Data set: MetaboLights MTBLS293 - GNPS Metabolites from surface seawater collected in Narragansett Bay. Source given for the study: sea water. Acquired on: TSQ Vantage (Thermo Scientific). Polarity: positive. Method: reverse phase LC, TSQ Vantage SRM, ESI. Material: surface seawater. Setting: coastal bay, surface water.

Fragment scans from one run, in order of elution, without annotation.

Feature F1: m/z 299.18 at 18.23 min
171.20 | 23; 189.07 | 14; 197.19 | 10; 205.21 | 11; 211.25 | 10; 225.27 | 10; 239.20 | 21; 253.21 | 13; 257.15 | 14; 258.17 | 10; 263.22 | 90; 271.16 | 20; 281.11 | 100; 299.06 | 82

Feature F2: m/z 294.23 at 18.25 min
130.25 | 3; 200.98 | 2; 203.94 | 2; 217.13 | 3; 234.86 | 3; 238.23 | 4; 252.80 | 5; 254.08 | 4; 276.08 | 4; 276.96 | 100; 278.26 | 2; 294.39 | 17

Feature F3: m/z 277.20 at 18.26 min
151.22 | 3; 171.05 | 100; 217.14 | 3; 231.14 | 3; 232.32 | 4; 235.04 | 12; 235.96 | 6; 245.19 | 4; 249.16 | 3; 256.06 | 5; 259.08 | 43; 265.25 | 2; 277.14 | 2

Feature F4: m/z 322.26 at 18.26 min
153.94 | 8; 171.19 | 40; 203.18 | 13; 227.14 | 15; 228.09 | 8; 240.30 | 7; 276.18 | 10; 276.99 | 100; 278.10 | 9; 299.73 | 10; 304.17 | 16; 306.23 | 14; 313.86 | 17; 322.20 | 72

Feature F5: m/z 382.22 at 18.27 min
149.16 | 6; 200.01 | 8; 283.00 | 9; 291.08 | 11; 300.23 | 11; 301.17 | 8; 302.83 | 14; 305.37 | 6; 340.96 | 21; 344.48 | 8; 347.21 | 18; 350.08 | 5; 364.13 | 30; 365.04 | 100

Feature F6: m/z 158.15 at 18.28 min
101.95 | 50; 106.90 | 3; 115.99 | 4; 116.86 | 18; 140.05 | 2; 158.10 | 100

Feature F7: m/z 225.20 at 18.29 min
83.08 | 4; 96.80 | 4; 99.92 | 100; 108.91 | 7; 122.93 | 7; 137.08 | 4; 143.17 | 6; 151.06 | 8; 183.93 | 13; 203.98 | 9; 206.97 | 23; 210.14 | 5; 212.63 | 10; 225.08 | 75

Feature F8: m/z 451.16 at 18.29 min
148.95 | 11; 169.15 | 17; 273.15 | 8; 279.07 | 13; 361.25 | 19; 390.36 | 9; 391.41 | 15; 405.11 | 100; 407.34 | 15; 409.45 | 8; 412.49 | 24; 421.09 | 14; 441.71 | 17; 451.51 | 7

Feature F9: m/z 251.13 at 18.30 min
147.01 | 10; 177.07 | 7; 192.25 | 7; 200.95 | 9; 207.20 | 9; 209.25 | 17; 210.12 | 7; 215.11 | 17; 223.25 | 17; 229.86 | 7; 232.98 | 100; 233.87 | 29; 236.09 | 11; 251.07 | 11

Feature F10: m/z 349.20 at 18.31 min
148.98 | 5; 177.15 | 3; 187.04 | 5; 203.17 | 6; 205.38 | 3; 229.19 | 4; 233.16 | 12; 243.11 | 4; 247.25 | 4; 259.04 | 3; 277.24 | 4; 295.21 | 13; 313.15 | 48; 331.12 | 100

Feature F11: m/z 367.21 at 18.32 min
205.18 | 7; 233.00 | 11; 236.98 | 6; 255.40 | 6; 284.29 | 8; 285.28 | 7; 307.14 | 14; 313.19 | 9; 321.25 | 6; 325.84 | 5; 331.19 | 30; 348.08 | 6; 348.96 | 100; 350.10 | 9

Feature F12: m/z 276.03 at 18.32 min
94.75 | 13; 129.87 | 7; 196.01 | 8; 212.34 | 8; 215.09 | 26; 216.09 | 23; 230.23 | 10; 231.31 | 12; 234.90 | 100; 252.40 | 8; 257.09 | 8; 258.18 | 18; 259.06 | 17; 276.37 | 29

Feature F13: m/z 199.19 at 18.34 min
71.93 | 6; 80.88 | 7; 82.95 | 11; 96.12 | 5; 97.02 | 11; 98.06 | 5; 108.00 | 12; 114.93 | 5; 122.08 | 11; 156.99 | 10; 157.94 | 100; 163.11 | 36; 181.04 | 47; 199.15 | 88

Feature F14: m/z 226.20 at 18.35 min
98.72 | 5; 99.97 | 69; 101.03 | 81; 110.06 | 5; 125.90 | 8; 144.03 | 13; 170.02 | 8; 183.07 | 5; 183.85 | 4; 184.95 | 32; 205.04 | 7; 208.18 | 8; 209.11 | 5; 226.06 | 100

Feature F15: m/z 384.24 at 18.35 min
221.05 | 9; 232.86 | 7; 277.32 | 11; 295.45 | 27; 313.01 | 24; 321.06 | 13; 331.13 | 100; 337.83 | 7; 339.23 | 22; 349.05 | 29; 352.07 | 6; 355.79 | 13; 366.08 | 15; 384.29 | 30

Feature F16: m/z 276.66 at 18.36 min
129.00 | 21; 201.07 | 20; 206.01 | 18; 215.11 | 22; 216.11 | 100; 234.93 | 67; 235.87 | 35; 244.98 | 52; 248.36 | 24; 256.04 | 31; 258.38 | 34; 259.04 | 39; 276.27 | 76; 276.98 | 18

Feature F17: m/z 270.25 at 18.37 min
200.16 | 9; 208.16 | 6; 211.23 | 5; 214.09 | 21; 224.24 | 5; 225.18 | 100; 225.99 | 26; 227.44 | 7; 238.22 | 5; 241.90 | 9; 243.31 | 5; 252.30 | 34; 261.04 | 7; 270.46 | 34

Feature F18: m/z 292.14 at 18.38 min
173.17 | 2; 208.02 | 6; 219.23 | 100; 247.19 | 9; 250.80 | 13; 251.94 | 6; 274.27 | 11; 275.10 | 81; 292.16 | 9

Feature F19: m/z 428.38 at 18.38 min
133.01 | 39; 221.17 | 44; 268.84 | 33; 270.15 | 100; 288.18 | 76; 294.56 | 67; 310.81 | 74; 378.90 | 47; 383.39 | 60; 386.43 | 79; 391.24 | 52; 396.91 | 56; 410.07 | 60; 410.88 | 92

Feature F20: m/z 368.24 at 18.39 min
120.91 | 14; 171.27 | 13; 183.42 | 21; 200.03 | 29; 279.34 | 23; 305.14 | 14; 308.02 | 21; 308.88 | 12; 327.00 | 32; 333.00 | 100; 349.19 | 16; 350.10 | 58; 351.24 | 27; 368.25 | 34

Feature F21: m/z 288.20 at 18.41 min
190.38 | 4; 211.91 | 20; 213.86 | 5; 225.24 | 16; 227.15 | 5; 230.12 | 6; 242.33 | 8; 243.09 | 7; 247.04 | 42; 270.16 | 62; 271.17 | 16; 273.37 | 6; 279.39 | 13; 288.32 | 100

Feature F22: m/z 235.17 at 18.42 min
123.11 | 4; 128.94 | 3; 171.29 | 4; 175.10 | 4; 175.60 | 2; 179.04 | 100; 189.17 | 5; 193.04 | 7; 194.02 | 36; 199.19 | 7; 211.23 | 4; 211.90 | 5; 217.16 | 28; 235.31 | 14

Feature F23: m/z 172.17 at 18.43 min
59.88 | 1; 88.85 | 3; 90.05 | 2; 116.00 | 16; 125.96 | 2; 129.57 | 1; 130.09 | 38; 130.94 | 2; 153.92 | 2; 155.09 | 2; 172.09 | 100

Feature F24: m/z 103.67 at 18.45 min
59.77 | 49; 81.36 | 7; 82.26 | 100; 83.03 | 48; 86.00 | 6; 90.46 | 3; 91.28 | 27; 91.89 | 4

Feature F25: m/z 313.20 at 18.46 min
125.22 | 5; 171.23 | 5; 172.97 | 6; 208.97 | 9; 238.91 | 5; 240.58 | 5; 253.12 | 12; 256.75 | 5; 267.31 | 11; 272.13 | 9; 277.18 | 9; 281.11 | 13; 295.23 | 100; 313.24 | 19

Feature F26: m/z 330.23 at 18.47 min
188.41 | 13; 196.89 | 18; 231.18 | 15; 257.29 | 8; 265.16 | 27; 267.04 | 93; 270.21 | 25; 270.97 | 28; 284.19 | 15; 285.13 | 40; 294.00 | 25; 295.10 | 26; 311.99 | 51; 312.97 | 100

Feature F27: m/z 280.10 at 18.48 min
167.96 | 2; 198.06 | 2; 199.11 | 3; 201.00 | 40; 201.95 | 59; 204.66 | 2; 206.09 | 1; 215.85 | 4; 219.00 | 3; 221.14 | 2; 250.06 | 3; 261.21 | 3; 262.09 | 3; 280.12 | 100

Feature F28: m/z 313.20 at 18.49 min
200.06 | 18; 202.12 | 9; 208.23 | 16; 214.09 | 13; 235.04 | 9; 237.33 | 12; 254.18 | 18; 269.21 | 16; 273.03 | 51; 278.16 | 11; 285.82 | 13; 295.07 | 12; 296.12 | 100; 297.18 | 16

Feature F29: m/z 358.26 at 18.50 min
276.23 | 6; 277.10 | 18; 295.05 | 100; 312.86 | 21; 317.05 | 4; 340.23 | 7; 358.19 | 4

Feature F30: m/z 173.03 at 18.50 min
74.01 | 3; 116.01 | 17; 116.97 | 6; 130.02 | 51; 131.06 | 12; 131.92 | 100; 149.98 | 3; 155.01 | 4; 156.16 | 2; 173.10 | 36

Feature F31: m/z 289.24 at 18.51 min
135.22 | 8; 145.06 | 17; 147.35 | 9; 157.16 | 17; 163.23 | 18; 221.03 | 22; 233.16 | 18; 243.08 | 9; 247.88 | 56; 253.12 | 15; 257.07 | 52; 270.99 | 100; 271.69 | 9; 289.23 | 34

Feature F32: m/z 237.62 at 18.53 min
112.92 | 16; 123.09 | 17; 147.33 | 23; 176.94 | 36; 178.97 | 28; 181.18 | 39; 187.13 | 29; 191.07 | 33; 195.85 | 19; 209.16 | 25; 216.55 | 19; 218.66 | 24; 219.21 | 100; 220.04 | 35

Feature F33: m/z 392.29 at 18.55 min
148.96 | 100; 149.90 | 34; 166.92 | 29; 167.91 | 16; 260.63 | 7; 261.53 | 9; 277.03 | 3; 279.03 | 30; 280.01 | 19; 294.26 | 5; 315.23 | 3; 351.15 | 10; 374.23 | 4; 392.25 | 12

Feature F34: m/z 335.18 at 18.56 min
148.81 | 9; 157.21 | 11; 173.08 | 5; 204.97 | 11; 236.22 | 12; 239.48 | 9; 271.16 | 30; 277.20 | 10; 281.25 | 7; 289.15 | 21; 296.79 | 5; 317.22 | 43; 326.20 | 11; 335.23 | 100

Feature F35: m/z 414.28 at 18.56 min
130.18 | 6; 207.07 | 11; 255.15 | 16; 299.23 | 6; 302.16 | 18; 312.60 | 19; 313.10 | 100; 350.83 | 9; 368.51 | 14; 369.18 | 10; 371.31 | 6; 396.14 | 6; 397.34 | 10; 414.50 | 6

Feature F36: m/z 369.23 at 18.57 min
159.30 | 9; 164.92 | 8; 232.23 | 5; 263.05 | 8; 265.13 | 5; 312.54 | 14; 313.12 | 100; 323.04 | 13; 327.01 | 36; 334.20 | 6; 350.53 | 9; 351.04 | 54; 352.05 | 6; 353.62 | 18

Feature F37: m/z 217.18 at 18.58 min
127.08 | 17; 156.92 | 21; 160.00 | 14; 163.06 | 17; 173.09 | 26; 174.96 | 41; 175.76 | 38; 184.99 | 14; 189.08 | 44; 196.47 | 47; 199.02 | 100; 199.97 | 25; 205.23 | 46; 217.23 | 76

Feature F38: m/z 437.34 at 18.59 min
195.32 | 8; 214.09 | 9; 319.17 | 12; 329.31 | 9; 353.45 | 16; 357.57 | 17; 364.92 | 19; 391.11 | 20; 392.05 | 100; 393.04 | 11; 394.18 | 9; 401.10 | 20; 409.16 | 8; 419.14 | 81

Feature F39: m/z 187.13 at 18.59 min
87.95 | 34; 114.92 | 36; 124.96 | 32; 130.10 | 15; 142.16 | 17; 142.86 | 30; 144.86 | 28; 145.85 | 100; 155.04 | 65; 165.93 | 34; 166.55 | 16; 169.09 | 85; 169.75 | 18; 187.23 | 36

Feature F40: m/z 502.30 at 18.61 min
231.23 | 24; 305.08 | 8; 317.07 | 7; 322.92 | 9; 421.92 | 14; 436.82 | 9; 438.98 | 41; 442.42 | 9; 466.20 | 9; 467.40 | 100; 472.46 | 7; 483.85 | 19; 485.16 | 63; 502.19 | 6

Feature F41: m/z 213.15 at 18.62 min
87.91 | 5; 93.88 | 7; 95.07 | 3; 126.93 | 14; 135.23 | 4; 163.10 | 5; 166.83 | 37; 171.15 | 9; 171.83 | 7; 177.06 | 5; 185.16 | 5; 192.22 | 4; 195.05 | 100; 213.19 | 7

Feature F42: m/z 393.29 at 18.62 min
149.03 | 72; 150.00 | 47; 151.05 | 36; 260.66 | 21; 261.78 | 12; 278.89 | 11; 281.15 | 11; 331.38 | 15; 347.17 | 13; 350.38 | 16; 375.09 | 100; 376.17 | 16; 377.18 | 10; 393.46 | 22

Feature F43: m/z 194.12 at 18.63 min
58.04 | 7; 100.03 | 9; 134.93 | 37; 148.03 | 2; 151.96 | 3; 152.88 | 100; 166.09 | 4; 170.85 | 2; 173.18 | 3; 181.78 | 5; 194.08 | 15

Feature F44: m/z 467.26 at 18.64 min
155.03 | 9; 171.01 | 36; 185.11 | 9; 213.13 | 45; 229.27 | 15; 231.20 | 9; 233.20 | 11; 303.17 | 8; 305.22 | 71; 321.24 | 9; 375.37 | 7; 413.17 | 11; 431.37 | 13; 449.13 | 100

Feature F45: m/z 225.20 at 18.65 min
83.14 | 4; 99.95 | 100; 125.97 | 7; 143.12 | 7; 175.05 | 2; 183.94 | 10; 197.13 | 4; 207.10 | 15; 225.24 | 13

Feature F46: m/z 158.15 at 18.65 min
101.97 | 50; 106.92 | 5; 112.00 | 2; 116.02 | 4; 116.90 | 18; 137.40 | 3; 139.98 | 1; 158.04 | 100

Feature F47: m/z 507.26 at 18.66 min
211.08 | 28; 258.98 | 13; 265.17 | 14; 332.01 | 13; 345.19 | 100; 346.28 | 10; 361.33 | 9; 382.96 | 11; 427.25 | 35; 447.65 | 18; 461.96 | 12; 465.87 | 12; 488.82 | 32; 507.48 | 37

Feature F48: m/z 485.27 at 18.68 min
247.33 | 19; 291.08 | 15; 343.85 | 21; 361.97 | 16; 363.32 | 21; 381.33 | 22; 398.03 | 9; 399.12 | 6; 405.04 | 23; 439.20 | 8; 448.82 | 15; 454.12 | 7; 467.14 | 47; 468.12 | 100

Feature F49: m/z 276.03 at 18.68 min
89.06 | 5; 170.03 | 6; 172.17 | 6; 198.31 | 7; 209.67 | 14; 215.28 | 17; 217.30 | 9; 234.84 | 100; 243.39 | 7; 246.21 | 7; 248.19 | 10; 257.14 | 23; 258.22 | 15; 276.11 | 38

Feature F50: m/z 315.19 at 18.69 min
161.23 | 18; 167.11 | 18; 181.06 | 17; 185.07 | 39; 207.07 | 39; 241.14 | 45; 249.24 | 23; 251.20 | 26; 259.16 | 20; 261.15 | 29; 269.10 | 17; 279.12 | 43; 297.20 | 100; 315.35 | 39

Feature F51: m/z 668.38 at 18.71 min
298.08 | 5; 327.42 | 3; 471.44 | 100; 487.28 | 14; 488.48 | 27; 534.54 | 10; 572.12 | 14; 607.20 | 11; 610.82 | 21; 632.42 | 3; 633.41 | 62; 649.84 | 15; 650.95 | 12

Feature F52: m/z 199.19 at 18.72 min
69.99 | 5; 80.91 | 19; 94.87 | 5; 96.86 | 6; 98.04 | 10; 107.15 | 12; 121.11 | 13; 129.11 | 7; 143.17 | 6; 157.00 | 12; 157.94 | 100; 163.01 | 35; 180.97 | 35; 199.17 | 97

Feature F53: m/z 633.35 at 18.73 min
271.34 | 15; 309.11 | 75; 339.32 | 19; 343.25 | 19; 351.62 | 19; 355.50 | 12; 417.35 | 100; 435.24 | 43; 453.36 | 66; 471.36 | 47; 561.66 | 59; 597.12 | 21; 608.62 | 21; 615.51 | 33

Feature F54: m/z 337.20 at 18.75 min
181.29 | 6; 207.25 | 6; 235.21 | 6; 238.20 | 4; 247.24 | 6; 277.35 | 5; 278.65 | 5; 283.12 | 7; 291.77 | 10; 301.13 | 38; 302.33 | 5; 318.26 | 5; 319.11 | 100; 337.22 | 4

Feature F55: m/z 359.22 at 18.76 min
109.01 | 68; 126.88 | 7; 133.00 | 7; 142.97 | 6; 144.99 | 9; 161.12 | 12; 171.05 | 7; 179.03 | 8; 186.94 | 26; 188.96 | 69; 201.24 | 6; 205.06 | 7; 341.26 | 100; 359.26 | 6

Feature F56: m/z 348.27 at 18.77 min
232.17 | 23; 236.98 | 18; 266.28 | 24; 267.25 | 24; 271.09 | 40; 288.08 | 27; 294.50 | 23; 302.00 | 60; 307.21 | 36; 329.90 | 55; 330.46 | 49; 331.30 | 100; 333.44 | 48; 348.34 | 70

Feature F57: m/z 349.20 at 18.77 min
154.79 | 10; 205.08 | 17; 211.13 | 13; 239.23 | 10; 268.18 | 13; 275.17 | 20; 291.27 | 16; 295.39 | 15; 299.29 | 14; 313.14 | 35; 321.14 | 12; 331.11 | 100; 332.20 | 20; 349.24 | 31

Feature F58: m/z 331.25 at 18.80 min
120.86 | 19; 139.16 | 4; 185.20 | 6; 202.35 | 3; 204.22 | 3; 226.32 | 3; 236.03 | 4; 272.42 | 8; 278.15 | 3; 286.48 | 4; 290.81 | 6; 296.21 | 100; 314.11 | 62; 314.98 | 13

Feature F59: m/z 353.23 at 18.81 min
147.12 | 10; 185.00 | 7; 249.27 | 11; 254.18 | 17; 272.41 | 12; 282.37 | 22; 295.16 | 8; 296.33 | 11; 307.19 | 21; 307.76 | 7; 316.91 | 30; 334.11 | 6; 335.10 | 100; 353.37 | 7

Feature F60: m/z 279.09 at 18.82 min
147.18 | 2; 149.91 | 3; 169.20 | 2; 200.98 | 100; 202.06 | 78; 210.22 | 5; 219.18 | 3; 221.03 | 6; 235.26 | 3; 238.81 | 6; 262.28 | 4; 264.07 | 5; 265.35 | 4; 278.99 | 19

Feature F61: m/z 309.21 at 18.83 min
197.19 | 5; 230.26 | 5; 237.24 | 8; 240.29 | 7; 249.26 | 8; 251.20 | 11; 261.33 | 5; 267.15 | 8; 273.29 | 52; 281.23 | 6; 290.71 | 11; 291.21 | 87; 293.23 | 10; 309.18 | 100

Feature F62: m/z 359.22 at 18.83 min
109.17 | 70; 110.05 | 26; 161.97 | 32; 172.11 | 43; 187.02 | 31; 189.06 | 59; 190.10 | 50; 240.01 | 30; 278.35 | 43; 292.23 | 24; 318.88 | 20; 341.42 | 57; 342.13 | 100; 343.00 | 24

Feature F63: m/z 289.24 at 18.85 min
139.20 | 15; 148.99 | 11; 199.84 | 11; 215.19 | 34; 218.20 | 29; 228.31 | 22; 229.17 | 25; 243.97 | 15; 247.72 | 40; 253.21 | 12; 257.10 | 9; 271.09 | 100; 271.77 | 27; 272.72 | 9

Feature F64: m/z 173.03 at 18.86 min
56.98 | 3; 101.93 | 3; 116.02 | 11; 117.08 | 3; 130.03 | 27; 131.07 | 5; 131.86 | 100; 140.91 | 2; 149.79 | 3; 155.06 | 4; 156.08 | 2; 173.04 | 41

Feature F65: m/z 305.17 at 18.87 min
147.08 | 15; 158.97 | 20; 173.16 | 16; 189.02 | 27; 199.19 | 23; 203.05 | 20; 212.07 | 13; 227.12 | 100; 231.04 | 31; 245.14 | 71; 249.09 | 22; 259.09 | 13; 263.99 | 15; 287.08 | 94

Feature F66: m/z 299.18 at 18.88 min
135.06 | 7; 211.11 | 3; 215.14 | 5; 227.19 | 4; 239.10 | 9; 243.12 | 5; 253.22 | 8; 254.21 | 3; 255.47 | 4; 257.87 | 4; 263.09 | 6; 270.99 | 11; 281.10 | 32; 299.16 | 100

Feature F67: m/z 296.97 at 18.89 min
120.97 | 10; 133.14 | 10; 183.20 | 10; 194.89 | 9; 219.27 | 17; 223.05 | 9; 234.30 | 14; 239.07 | 13; 251.02 | 16; 254.03 | 10; 255.55 | 35; 260.29 | 10; 278.20 | 62; 279.12 | 100

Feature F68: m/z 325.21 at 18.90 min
268.18 | 20; 269.09 | 100; 306.93 | 6; 325.19 | 5

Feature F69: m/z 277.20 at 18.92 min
148.21 | 2; 171.10 | 100; 179.24 | 2; 219.02 | 5; 223.36 | 4; 235.16 | 22; 236.00 | 3; 246.14 | 5; 256.52 | 3; 259.01 | 18; 277.39 | 7

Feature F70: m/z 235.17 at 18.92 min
100.98 | 3; 129.27 | 2; 179.04 | 100; 189.26 | 11; 193.05 | 13; 193.92 | 34; 199.10 | 6; 211.88 | 5; 217.11 | 15; 235.07 | 23

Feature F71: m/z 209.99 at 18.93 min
127.11 | 100; 150.98 | 12; 151.83 | 12; 154.27 | 19; 167.16 | 14; 168.01 | 12; 168.84 | 60; 175.17 | 16; 182.15 | 14; 189.22 | 39; 191.31 | 12; 192.18 | 37; 194.10 | 14; 210.20 | 63

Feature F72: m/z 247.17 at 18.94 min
117.36 | 5; 147.29 | 10; 161.13 | 7; 162.99 | 8; 176.12 | 6; 187.19 | 6; 189.11 | 13; 191.05 | 7; 193.09 | 29; 203.01 | 9; 205.14 | 27; 213.08 | 43; 221.17 | 8; 231.10 | 100

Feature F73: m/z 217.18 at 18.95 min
104.84 | 14; 126.99 | 16; 145.12 | 20; 147.15 | 35; 171.20 | 16; 174.22 | 14; 175.19 | 18; 175.88 | 100; 185.05 | 15; 195.90 | 30; 197.06 | 12; 199.03 | 71; 200.22 | 34; 217.05 | 48

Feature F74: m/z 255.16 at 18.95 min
88.00 | 16; 130.18 | 19; 173.09 | 14; 179.09 | 5; 194.97 | 6; 199.01 | 68; 209.21 | 5; 226.19 | 6; 226.89 | 5; 234.57 | 6; 237.06 | 100; 239.13 | 4; 240.32 | 4; 255.26 | 16

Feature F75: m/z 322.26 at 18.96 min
133.37 | 8; 148.70 | 12; 157.02 | 34; 186.96 | 6; 209.82 | 7; 221.16 | 7; 240.09 | 37; 249.09 | 11; 262.00 | 22; 277.28 | 94; 304.13 | 53; 305.26 | 57; 313.05 | 18; 322.32 | 100

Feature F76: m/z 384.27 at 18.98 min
187.25 | 37; 192.99 | 31; 201.05 | 83; 203.21 | 45; 299.35 | 100; 313.86 | 43; 316.78 | 37; 325.22 | 24; 330.53 | 37; 331.28 | 57; 349.13 | 47; 366.16 | 100; 367.35 | 53; 384.18 | 27

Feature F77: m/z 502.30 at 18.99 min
173.43 | 37; 231.18 | 15; 273.32 | 21; 295.20 | 40; 317.12 | 18; 339.28 | 14; 368.66 | 22; 372.07 | 16; 383.23 | 28; 393.22 | 85; 466.33 | 23; 467.33 | 76; 484.21 | 100; 484.85 | 47

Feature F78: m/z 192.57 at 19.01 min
119.03 | 9; 149.06 | 2; 149.88 | 9; 150.90 | 18; 151.93 | 91; 171.91 | 100; 174.08 | 4; 179.54 | 3; 180.47 | 19; 192.21 | 9

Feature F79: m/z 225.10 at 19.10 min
100.00 | 4; 176.94 | 21; 178.01 | 35; 178.94 | 100

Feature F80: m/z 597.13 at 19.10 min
281.01 | 33; 374.88 | 100; 392.39 | 11; 502.94 | 12

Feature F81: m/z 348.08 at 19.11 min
150.95 | 10; 234.73 | 8; 235.57 | 13; 236.67 | 24; 242.18 | 36; 250.50 | 14; 254.90 | 28; 306.97 | 100; 312.80 | 8; 321.26 | 12; 329.19 | 26; 330.33 | 11; 338.93 | 8; 348.29 | 33

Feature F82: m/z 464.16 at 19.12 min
242.07 | 35; 299.03 | 36; 302.39 | 47; 307.06 | 100; 353.04 | 79; 357.10 | 29; 372.91 | 24; 382.92 | 21; 417.30 | 55; 418.08 | 49; 427.09 | 27; 427.92 | 31; 445.12 | 32; 447.18 | 23

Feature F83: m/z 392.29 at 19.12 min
149.06 | 100; 150.00 | 37; 166.98 | 14; 168.08 | 6; 218.19 | 6; 245.18 | 5; 261.48 | 11; 279.02 | 17; 280.10 | 43; 281.29 | 7; 298.40 | 3; 355.94 | 3; 382.63 | 3; 383.34 | 3

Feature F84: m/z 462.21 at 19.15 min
221.26 | 43; 239.02 | 78; 298.03 | 71; 307.18 | 34; 343.01 | 52; 351.51 | 67; 353.52 | 60; 382.16 | 54; 389.51 | 30; 420.84 | 44; 425.57 | 91; 429.81 | 55; 444.27 | 100; 445.12 | 57

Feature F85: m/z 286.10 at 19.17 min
177.88 | 26; 185.22 | 25; 240.01 | 20; 241.22 | 19; 242.26 | 65; 244.14 | 22; 258.19 | 64; 267.04 | 78; 268.36 | 26; 269.16 | 100; 270.93 | 19; 276.64 | 28; 277.25 | 31; 286.42 | 71

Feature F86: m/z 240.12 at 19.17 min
99.99 | 5; 119.77 | 16; 130.30 | 14; 134.20 | 5; 139.91 | 10; 177.03 | 4; 182.18 | 7; 196.17 | 5; 205.28 | 7; 212.22 | 16; 222.11 | 25; 223.12 | 46; 225.76 | 43; 240.14 | 100

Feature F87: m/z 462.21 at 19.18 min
148.93 | 66; 217.03 | 32; 243.08 | 45; 250.66 | 46; 297.00 | 41; 300.38 | 31; 361.33 | 41; 374.99 | 44; 412.95 | 31; 417.32 | 40; 419.28 | 52; 424.25 | 57; 445.41 | 66; 453.58 | 100

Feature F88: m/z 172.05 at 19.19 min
88.94 | 4; 116.10 | 3; 130.07 | 5; 151.53 | 100; 160.36 | 48; 169.13 | 3; 172.11 | 19

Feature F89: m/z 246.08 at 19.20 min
86.20 | 12; 131.39 | 8; 133.05 | 22; 163.97 | 30; 178.25 | 12; 188.01 | 23; 204.63 | 33; 205.18 | 30; 218.22 | 27; 225.31 | 100; 227.20 | 12; 228.17 | 37; 228.97 | 28; 246.07 | 41

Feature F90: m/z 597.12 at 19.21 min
281.09 | 54; 282.06 | 18; 361.12 | 4; 375.07 | 100; 376.06 | 58; 376.68 | 7; 392.67 | 7; 415.81 | 4; 503.27 | 13; 504.13 | 7; 523.32 | 5; 540.12 | 5; 554.40 | 13; 579.51 | 7

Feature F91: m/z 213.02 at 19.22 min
88.13 | 12; 94.05 | 16; 118.93 | 20; 153.17 | 7; 166.83 | 100; 170.12 | 19; 171.97 | 11; 177.19 | 8; 192.13 | 13; 192.69 | 10; 194.22 | 8; 195.09 | 59; 195.72 | 12; 212.86 | 34
